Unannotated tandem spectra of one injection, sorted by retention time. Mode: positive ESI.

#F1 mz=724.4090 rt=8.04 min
707.5974 999
706.5419 998
664.6738 664
689.5549 627
663.5557 497
688.5742 478
705.6455 441
666.6024 403
665.6984 376
674.8016 353
594.3723 346
635.5006 311
617.9540 302
662.6260 288

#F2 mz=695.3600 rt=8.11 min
677.3917 999
565.3633 579
678.5771 456
451.3459 337
637.4200 287
684.0535 245
635.3934 228
621.4653 222
607.3511 203
563.3813 188
307.1754 186
337.2820 172
509.3192 167
634.5353 155

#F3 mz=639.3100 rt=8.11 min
583.2487 999
527.1860 352
582.2457 205
526.1833 159
639.3107 117
394.0889 100
395.0915 93
393.0859 56
338.0262 46
337.0226 43
471.1227 42
339.0285 33
470.1213 30
525.1805 28

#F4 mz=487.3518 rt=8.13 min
469.3654 999
346.3619 213
426.3453 27
431.1677 23
470.3210 18

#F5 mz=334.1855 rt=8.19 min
317.2104 999
316.2777 634
169.1858 244
167.2031 235
115.0748 196
299.2138 178
113.1293 174
101.1195 163
171.2069 163
149.0015 151
215.2166 131
306.3511 105
274.2555 105
157.1453 104

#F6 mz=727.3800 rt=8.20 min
669.3307 999
727.3843 369
613.2693 307
369.1827 72
557.2052 36
635.9913 17
236.2246 15
354.4028 15
339.1777 14
332.8801 14
240.9520 14
162.9499 13
355.1859 13
203.2070 13

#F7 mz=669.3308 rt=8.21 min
369.1823 999
613.2693 799
557.2066 529
313.1199 317
669.3312 314
181.0260 203
283.1094 126
245.0937 81
501.1436 43
227.0468 37
189.0311 36
383.1982 34
353.1875 27
339.1719 26

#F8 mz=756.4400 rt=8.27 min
669.3318 999
613.2692 411
756.4343 174
369.1814 102
557.2039 53
133.0855 51
342.0798 33
453.0091 31
656.1513 30
576.2986 30
504.2507 29
134.8938 29
231.9653 28
553.8643 25

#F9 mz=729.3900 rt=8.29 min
671.4471 999
670.4453 551
669.4584 102
599.3452 26
711.6536 21
710.9468 18
631.6229 16
641.4561 16
685.5281 13

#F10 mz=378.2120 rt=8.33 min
319.2065 999
378.2155 352
361.1341 96
360.2638 89
318.1959 66
157.1023 57
99.0178 54
320.2644 50
113.1026 44
97.0881 37
111.1493 30
343.0219 29
123.1372 28
248.2177 28

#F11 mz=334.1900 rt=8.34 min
317.2386 999
316.1967 689
97.1236 349
101.0523 271
171.1584 265
113.0590 223
215.2327 213
274.1977 154
115.1573 140
169.1726 133
149.1064 131
123.1672 113
276.3188 108
299.2556 106

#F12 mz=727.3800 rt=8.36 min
669.3303 999
727.3848 523
613.2679 377
369.1821 95
123.0420 65
606.6216 41
264.0760 40
111.9620 39
386.7385 38
284.8469 35
312.9076 35
487.2285 34
265.1053 32

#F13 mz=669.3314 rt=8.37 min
369.1824 999
613.2694 797
557.2067 524
313.1200 311
669.3315 311
181.0261 199
283.1096 123
245.0936 86
501.1442 43
383.1986 36
227.0469 33
189.0314 32
339.1721 29
353.1870 28

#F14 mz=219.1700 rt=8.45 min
201.1480 999
159.0913 484
177.1140 392
191.1411 209
161.1974 184
175.2027 166
135.1653 116
178.0259 109
201.9815 105
123.1225 92
203.2587 80
109.1352 56
119.0436 47
137.1574 40

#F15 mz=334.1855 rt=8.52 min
317.1228 999
316.2267 774
97.0478 261
101.0824 256
274.0024 232
299.1935 226
113.0929 215
157.0853 204
99.0680 201
171.1152 186
167.1117 173
115.0476 168
169.1157 143
141.1278 115

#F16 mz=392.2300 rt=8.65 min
374.2920 999
375.1506 852
373.3297 306
113.0136 284
357.1440 278
149.0968 270
99.0800 233
97.0249 224
280.2189 219
332.2824 217
279.1609 216
157.0731 205
321.2329 168
336.1927 162

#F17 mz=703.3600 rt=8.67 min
402.2121 999
401.2081 684
403.2150 681
245.0939 265
246.0970 205
241.0623 166
242.0663 119
703.3666 115
189.0307 71
247.0989 60
372.2004 32
190.0329 29
302.1621 28
184.0719 27

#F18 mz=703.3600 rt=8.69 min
402.2372 999
401.2284 707
403.2010 512
685.5004 146
686.5573 64
646.4218 57
647.3419 52
643.3436 46
573.4142 39
245.0702 39
372.2597 33
189.0919 33
246.1412 29
684.5770 27

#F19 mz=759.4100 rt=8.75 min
184.0733 999
401.2080 808
283.2625 450
701.3585 405
284.2666 147
661.4319 96
137.0573 87
245.0928 85
282.0522 74
255.1212 73
281.0493 71
195.0983 70
341.0243 63
299.0602 61

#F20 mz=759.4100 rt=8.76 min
701.4208 999
741.6117 119
629.3803 72
699.4611 64
742.5461 57
661.5636 51
283.2056 47
281.1600 40
740.8602 34
639.5037 31
184.0030 30
503.2177 29
504.0970 29
429.1658 27

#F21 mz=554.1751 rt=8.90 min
537.3779 999
536.3689 313
535.3542 166
519.4161 118
494.2633 87
496.2014 85
493.3707 81
495.1232 55
424.2297 48
439.2808 47
479.3016 45
325.2667 43
311.2960 43
518.4902 42

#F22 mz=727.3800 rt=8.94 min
709.4558 999
669.4973 985
597.4419 946
667.5839 589
639.4544 446
295.1985 429
409.2838 390
367.2167 375
629.3336 333
651.4580 327
497.4101 319
666.9749 308
523.3258 290
439.1766 289

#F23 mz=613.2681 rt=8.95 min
313.1198 999
557.2062 666
369.1822 256
613.2687 241
283.1095 127
245.0936 90
181.0260 82
501.1433 75
227.0469 64
189.0311 55
297.1252 30
327.1357 30
257.0570 28
239.0467 25

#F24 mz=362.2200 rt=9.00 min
345.1811 999
344.1875 298
157.0171 158
99.0693 149
97.0859 144
101.0926 139
113.0786 134
327.1877 114
115.0888 98
302.1076 98
181.1710 85
215.0534 77
123.0198 76
111.0903 54

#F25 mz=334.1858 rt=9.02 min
317.2315 999
316.2644 764
101.1056 261
97.1105 245
169.1309 242
149.0833 224
115.1364 218
171.0557 216
157.1553 206
167.0143 197
113.0155 192
299.1647 192
215.1461 185
109.1393 166

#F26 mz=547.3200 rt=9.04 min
488.2823 999
487.2787 706
104.1067 642
105.1100 86
146.9817 54
528.5140 22
342.3088 18
341.3057 17
529.5009 13
367.8840 11
505.6098 11
465.2422 11
459.4465 10
378.6769 10

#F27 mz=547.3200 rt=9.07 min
487.2970 999
488.2732 593
529.3963 136
530.3040 36
528.5037 32
489.2284 18
417.2352 17
459.3068 12
433.3261 11
511.3535 11

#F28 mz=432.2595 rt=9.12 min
415.3404 999
416.2247 327
397.3380 98
414.3995 79
373.1666 75
320.9567 63
405.3688 61
387.3221 44
141.1490 36
345.2105 36
391.2704 36
398.2624 35
303.3362 34
322.8671 34

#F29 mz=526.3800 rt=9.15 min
184.0732 999
104.1068 403
185.0768 361
526.3769 232
186.0776 216
105.1100 128
508.3664 109
507.3625 42
343.3117 16
342.3078 16
258.1091 13
124.9998 13
106.1103 12

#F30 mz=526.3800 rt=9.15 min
507.4250 999
508.3836 730
184.1075 285
185.0707 98
186.1089 40
506.4587 27

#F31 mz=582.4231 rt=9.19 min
524.4152 999
565.4744 648
283.2202 104
564.5797 65
526.2405 40
522.4728 17
525.3592 13
547.4904 12
563.4812 11

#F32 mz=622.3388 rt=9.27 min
562.3702 999
604.4396 338
563.2904 180
605.4454 165
613.1895 135
506.3742 112
587.4542 96
603.5201 87
503.3218 79
561.5526 73
613.9898 57
481.4546 54
492.3164 51
339.2063 49

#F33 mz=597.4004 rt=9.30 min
219.1674 999
580.3420 177
579.6754 63
524.2961 42
578.8913 22
203.1125 18
523.6091 14

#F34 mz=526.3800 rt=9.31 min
184.0732 999
104.1068 384
185.0768 364
526.3775 257
186.0776 229
105.1100 132
508.3670 99
283.2635 39
199.1324 26
298.1281 26
343.3094 16
258.1098 15
297.1236 13
125.0003 13

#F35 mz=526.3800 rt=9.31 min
508.4177 999
507.4333 224
184.1169 173
526.3832 107
509.3835 92
185.0863 80
186.1016 45
506.4324 35
327.3605 11

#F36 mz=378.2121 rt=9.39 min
360.2581 999
361.2086 858
99.0243 567
97.1145 517
157.0709 469
101.1092 336
111.0422 278
343.2361 276
113.1158 257
141.1088 256
123.1343 241
318.0806 226
248.2072 169
319.1478 164

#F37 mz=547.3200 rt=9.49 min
529.4760 999
530.4422 374
487.2957 364
528.5632 196
417.2668 173
488.3298 148
489.3513 124
459.3974 115
511.5454 106
512.3205 73
503.3057 69
449.2339 67
501.4277 65
473.2437 64

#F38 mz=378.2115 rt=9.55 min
360.2599 999
361.2415 780
99.0453 454
115.1432 417
97.1317 400
113.0411 356
318.1779 339
157.0831 328
123.1472 303
141.0854 276
101.1296 263
248.1881 209
343.2969 155
342.3381 110

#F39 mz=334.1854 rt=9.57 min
317.1647 999
316.1985 585
169.0336 365
97.0660 350
113.1265 239
101.0879 216
109.0767 215
171.1536 189
157.1282 172
167.1254 171
123.1565 153
111.1507 146
299.1770 146
149.1442 130

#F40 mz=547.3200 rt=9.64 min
529.4023 999
487.2662 366
530.3298 365
528.5167 325
417.2761 189
459.3867 134
489.3891 126
488.3545 117
309.3465 112
485.3905 99
511.4258 95
512.3038 84
503.3246 82
447.3363 78

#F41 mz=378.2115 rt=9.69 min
360.3187 999
361.1797 766
115.0524 513
99.1160 457
248.1537 343
113.0113 291
359.3085 237
141.0210 233
157.1628 205
318.2313 177
95.1333 173
343.3203 153
101.0319 151
290.2632 131

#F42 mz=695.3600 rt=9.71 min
677.4158 999
635.3737 765
565.2903 527
659.4904 421
607.4338 293
637.4881 278
507.2641 271
393.2252 258
678.4803 231
676.6908 217
413.2179 212
449.2343 204
686.7204 202
505.3904 196

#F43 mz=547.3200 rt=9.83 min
529.4631 999
530.3591 325
528.6271 267
487.4582 212
459.3145 149
417.2776 141
512.2426 131
511.2888 97
489.3946 78
503.4156 68
309.2141 60
485.4401 58
305.1712 56
486.8357 56

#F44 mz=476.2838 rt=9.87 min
459.4206 999
460.3201 313
441.4273 223
417.1897 177
419.2575 98
431.4008 72
347.2773 65
442.2989 55
363.3288 50
421.2584 48
423.3342 44
433.3279 44
403.2454 43
377.3046 39

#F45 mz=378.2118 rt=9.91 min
360.0847 999
361.1439 907
99.1153 731
157.0414 498
248.1411 439
115.1241 409
123.1216 319
113.0856 300
343.1884 290
141.1034 230
318.0987 199
195.1960 174
155.1630 158
85.1153 139

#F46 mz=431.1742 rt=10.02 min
375.1204 999
161.0334 723
225.0103 413
319.0415 360
311.2675 178
335.2172 177
179.0740 164
413.3051 140
279.1645 70
243.0349 49
255.1122 44
357.0858 40
343.1113 39
215.0852 34

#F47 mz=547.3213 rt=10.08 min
529.3881 999
530.2545 428
528.5447 386
487.3079 271
417.3148 215
489.3455 169
511.2373 142
512.3891 97
309.3057 96
459.3516 83
473.2296 71
538.0523 68
503.2958 64
488.4096 63

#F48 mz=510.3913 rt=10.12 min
510.3861 999
493.4379 673
104.0763 228
492.4518 209
451.2674 58
183.9489 56
491.4208 54
450.3519 43
433.4849 43
452.2271 25
474.5278 24
380.2448 21
475.3550 20
422.3264 20

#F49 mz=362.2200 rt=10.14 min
345.1535 999
344.0934 356
99.0464 180
113.0168 153
97.0628 132
157.0880 130
101.0484 114
123.0850 110
232.1130 99
115.1332 80
302.2088 71
327.2272 63
285.1378 52
141.1013 51

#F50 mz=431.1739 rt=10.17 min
375.1302 999
161.0506 771
311.3188 698
319.0915 397
225.0361 369
413.3015 254
335.2135 219
312.3344 206
179.0723 169
414.2902 112
279.1166 68
243.1385 62
320.9394 60
255.1039 58

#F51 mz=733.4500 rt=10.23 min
733.4450 999
716.4018 539
635.4545 470
715.3987 450
673.2958 356
603.2705 330
660.3890 113
724.6791 104
545.2836 103
675.4454 100
698.4666 98
604.3386 97
659.4313 79
473.2912 78

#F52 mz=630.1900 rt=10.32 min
612.7374 999
595.2709 735
613.5903 679
373.0814 422
371.1587 224
447.2286 202
223.0396 171
445.3853 167
611.6442 156
225.0282 133
372.2048 129
553.3707 107
499.3358 104
567.2761 103

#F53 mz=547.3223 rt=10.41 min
529.4008 999
530.2981 516
528.5552 420
487.2090 260
417.3067 208
489.3596 179
511.4323 121
459.3095 109
512.3618 105
501.4048 95
503.1302 74
485.4529 68
473.3874 64
331.2592 58

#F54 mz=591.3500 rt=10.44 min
573.3215 999
574.3596 437
531.2466 215
461.3382 155
503.2814 134
533.3127 117
555.3841 91
556.3794 85
547.4828 72
517.4443 66
477.2790 58
491.3528 53
582.7786 52
389.1910 49

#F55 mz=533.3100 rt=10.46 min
515.3920 999
497.4377 328
524.8799 217
516.3033 199
473.3033 133
475.3471 95
403.3135 74
487.3059 65
445.3183 60
498.3834 55
431.4468 44
375.3470 42
459.3042 41
471.4858 41

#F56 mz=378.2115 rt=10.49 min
361.1816 999
360.2829 964
99.0878 686
248.1659 511
157.0569 474
115.0168 463
123.0820 457
97.0576 437
318.2775 306
112.8531 288
141.1636 263
101.0654 259
111.1353 252
159.1360 169

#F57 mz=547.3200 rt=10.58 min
529.4395 999
528.5543 334
530.3658 326
487.3565 145
489.1904 140
417.3374 129
459.3420 102
511.4681 100
503.2044 69
512.3441 52
501.4254 51
538.7063 49
471.2711 49
447.3037 48

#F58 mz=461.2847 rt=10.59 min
443.2656 999
444.2440 318
401.2837 149
303.2111 100
403.0290 99
425.4695 88
289.2410 81
155.1313 73
405.2480 69
415.3977 62
373.3421 62
387.2558 61
426.3312 56
255.1138 53

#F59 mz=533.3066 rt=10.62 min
515.4626 999
497.4641 388
516.3387 200
524.7881 187
473.2102 161
514.5641 129
487.5688 101
403.2195 96
475.2564 78
498.2629 68
445.3584 61
279.2222 51
265.2768 46
389.1219 41

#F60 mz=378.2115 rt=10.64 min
361.3037 999
360.3497 693
99.0060 606
248.2187 380
111.0749 318
157.1146 304
113.1091 280
141.1122 262
123.0909 251
318.2500 230
101.1268 212
155.1499 166
95.1254 166
359.3728 133

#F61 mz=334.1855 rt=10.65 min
317.2414 999
316.3562 455
101.0947 253
113.1174 194
97.1090 183
109.0921 176
169.2021 160
299.2899 159
157.1023 155
171.1656 145
123.1466 138
115.0889 105
167.1933 81
204.0615 79

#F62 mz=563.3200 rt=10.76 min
545.4034 999
503.2115 463
544.5023 435
546.2603 287
505.4297 255
433.2976 237
527.4254 222
475.2323 215
526.5088 162
501.4564 159
554.4326 148
436.6735 143
528.2448 129
519.3374 125

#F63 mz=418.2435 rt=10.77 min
401.3473 999
402.2589 261
359.1515 180
363.3063 155
383.2892 128
331.3274 115
361.2855 112
275.0734 109
384.2798 98
123.0818 98
319.1378 89
127.1296 84
293.2673 82
400.4918 79

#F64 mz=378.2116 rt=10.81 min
360.2699 999
361.1713 688
99.1222 466
157.0660 415
115.1367 323
101.0247 293
141.0685 280
248.1128 251
318.2977 240
123.0625 233
97.1322 213
113.0915 212
111.0532 162
171.1003 148

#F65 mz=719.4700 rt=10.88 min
702.4473 999
646.3581 209
701.7850 167
645.4902 68
700.9197 61
589.3545 39
534.2773 32
191.1440 31
533.2546 26
192.1774 26
590.4028 25
659.3627 16
184.0474 15
644.6663 14

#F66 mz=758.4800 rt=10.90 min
184.0730 999
281.0507 152
415.0346 110
299.0618 103
341.0168 91
359.0274 80
221.0848 78
355.0711 72
149.0446 65
429.0885 59
133.0863 56
283.2639 47
225.0420 42
97.0644 29

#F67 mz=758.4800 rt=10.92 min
503.1038 999
741.5005 681
429.1169 647
740.5012 624
281.0917 617
723.5630 554
184.0326 336
628.4754 319
698.4712 287
700.4702 243
414.7689 179
311.2318 167
671.4683 151
705.2335 138

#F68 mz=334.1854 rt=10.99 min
317.2148 999
316.2123 666
97.0840 309
101.1284 299
299.2253 296
171.0901 244
115.1055 199
169.0913 193
157.1655 185
167.1301 171
113.1381 153
215.1780 152
99.0918 146
149.1293 141

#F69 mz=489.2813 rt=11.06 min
471.4076 999
480.7958 573
472.2300 442
401.1549 381
415.1086 217
429.2445 204
470.5625 194
377.1511 153
317.1984 144
431.1040 118
359.1981 103
453.2617 101
443.3441 77
305.1736 64

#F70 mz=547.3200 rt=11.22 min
529.5591 999
528.6828 363
530.4034 276
459.2857 215
487.3710 196
417.3924 193
489.3033 115
512.4457 111
503.4119 105
511.5671 91
485.5249 82
538.7158 77
447.3280 68
473.3935 53

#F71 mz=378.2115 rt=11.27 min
360.2609 999
361.1990 952
99.0519 629
248.1227 372
115.0790 352
97.1320 338
113.0695 332
157.0944 325
123.0747 294
111.1073 286
141.1604 261
318.1640 214
101.1207 214
155.1554 210

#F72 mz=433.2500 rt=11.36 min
415.3101 999
416.2365 749
373.2404 203
397.3318 176
375.2343 128
313.3669 125
389.2061 121
345.2181 114
289.1884 106
312.2434 86
398.2159 86
320.9945 85
387.3084 82
319.2370 81

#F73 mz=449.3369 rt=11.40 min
449.3429 999
431.3664 549
389.2276 130
432.3520 88
413.3112 79
391.2873 74
361.2934 68
335.2938 63
319.1805 61
349.0915 49
243.0946 48
430.5004 48
403.1905 47
405.3546 47

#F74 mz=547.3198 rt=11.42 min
529.4501 999
530.3512 334
528.5032 253
487.2464 190
417.2316 162
489.2773 128
501.4897 81
503.5004 72
459.4978 70
512.3964 69
485.3806 59
473.2975 55
538.8976 53
511.4438 50

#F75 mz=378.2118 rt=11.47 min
361.1763 999
360.3202 993
115.0763 480
113.0426 363
141.0807 360
123.0608 308
248.1764 306
111.0370 251
359.3696 249
157.0916 227
318.2076 207
101.0696 196
231.1514 153
95.0332 148

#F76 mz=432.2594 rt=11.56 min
415.3003 999
416.2233 783
373.0526 210
397.2559 174
313.2298 162
375.1823 155
387.3157 142
345.2955 124
319.0068 90
414.3605 83
389.3022 80
321.0348 72
398.2172 68
303.2401 61

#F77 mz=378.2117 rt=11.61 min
360.2829 999
361.2540 952
99.0618 700
157.0900 388
115.0425 373
248.1443 323
111.1423 308
141.0679 264
343.2609 250
359.3052 201
155.0358 198
101.0909 187
137.0591 179
113.0536 158

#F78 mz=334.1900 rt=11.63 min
317.0970 999
316.2256 614
101.0402 287
299.1443 263
97.0478 250
171.1058 248
115.0403 203
169.0097 191
215.1140 191
113.0116 176
149.1307 166
111.1109 159
157.0154 157
274.1907 154

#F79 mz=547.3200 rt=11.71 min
529.4954 999
530.3585 261
528.6150 216
417.2350 129
487.3770 124
489.3174 110
511.2200 93
459.3538 86
503.2154 79
512.3799 60
485.4691 46
447.3604 42
473.3602 37
419.1885 37

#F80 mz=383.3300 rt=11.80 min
383.3256 999
365.2417 141
323.2960 40
253.1085 29
295.1596 24
347.3640 20
337.1913 17
137.0931 14
251.0633 14
123.0618 13
325.3136 11
209.0553 10
197.1850 9
309.2703 9

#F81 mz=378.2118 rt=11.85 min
360.2818 999
361.1812 596
99.0384 384
359.3486 333
97.1121 324
115.0494 285
157.1896 272
113.1189 265
248.1500 213
123.1248 185
111.0649 183
318.1443 181
141.1114 175
109.0560 103

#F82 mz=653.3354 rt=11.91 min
447.1135 999
391.0607 225
597.2590 120
353.1764 60
383.1814 43
401.2141 33
369.1610 31
417.1452 26
323.2368 22
447.8843 21
636.4318 21
635.4189 19
623.3207 15
595.3084 14

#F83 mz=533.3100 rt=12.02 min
515.4652 999
524.9595 607
473.2731 355
497.3631 272
516.4028 265
475.3104 245
514.7704 227
403.2289 170
445.2415 134
498.3149 115
489.1505 107
419.2542 93
413.2581 79
435.3508 74

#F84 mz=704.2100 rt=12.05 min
669.2648 999
447.1380 583
373.1427 330
445.2896 244
668.5085 240
686.6979 231
446.2431 218
371.2010 206
223.1370 191
431.1788 166
687.6292 139
430.3139 127
372.1903 120
297.1321 119

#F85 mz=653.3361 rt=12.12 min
597.2777 999
447.1306 386
391.0775 88
339.1559 53
541.1901 52
621.3298 49
369.1628 35
598.0508 25
636.4000 24
353.1679 20
283.1024 19
635.4801 19
367.2246 17
623.2750 16

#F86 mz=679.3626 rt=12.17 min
621.3410 999
662.4943 575
661.4307 417
619.4022 248
549.3489 184
663.5162 154
500.5068 109
623.3586 94
491.2984 90
262.2173 89
435.2691 84
475.4103 83
565.2827 80
620.3514 74

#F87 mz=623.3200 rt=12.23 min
623.3162 999
434.1572 634
433.1537 412
435.1599 118
147.1168 74
244.9973 72
377.0909 68
378.0950 67
148.1201 36
295.1093 33
321.0281 33
296.1123 30
566.2495 28
189.1637 27

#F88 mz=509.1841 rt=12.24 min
453.1651 999
223.0996 118
279.1461 79
397.1365 44
453.8824 21
297.2513 14
241.0991 13

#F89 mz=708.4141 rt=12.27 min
621.3981 999
690.6112 470
387.2976 164
648.2034 145
584.6716 111
650.5220 95
463.3718 85
508.3633 75
262.2100 73
376.2465 67
392.2527 66
594.3851 64
522.5098 63
275.2018 63

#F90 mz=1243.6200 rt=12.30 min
622.3172 999
623.3298 764
621.2958 733
510.1216 38
433.4217 19
565.3575 16
511.2808 14
895.9954 12
1017.7783 12
1113.6271 12
509.0321 11

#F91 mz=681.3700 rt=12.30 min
622.3619 999
621.2609 430
500.5596 211
663.3903 185
501.5152 163
639.3901 153
551.3472 88
518.5265 78
624.1166 68
672.6668 61
263.2752 55
479.4467 50
349.1973 48
335.3570 47

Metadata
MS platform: LTQ Velos ETD
Run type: pooled QC
Method: LC-MS/MS lipidomics positive mode
Study: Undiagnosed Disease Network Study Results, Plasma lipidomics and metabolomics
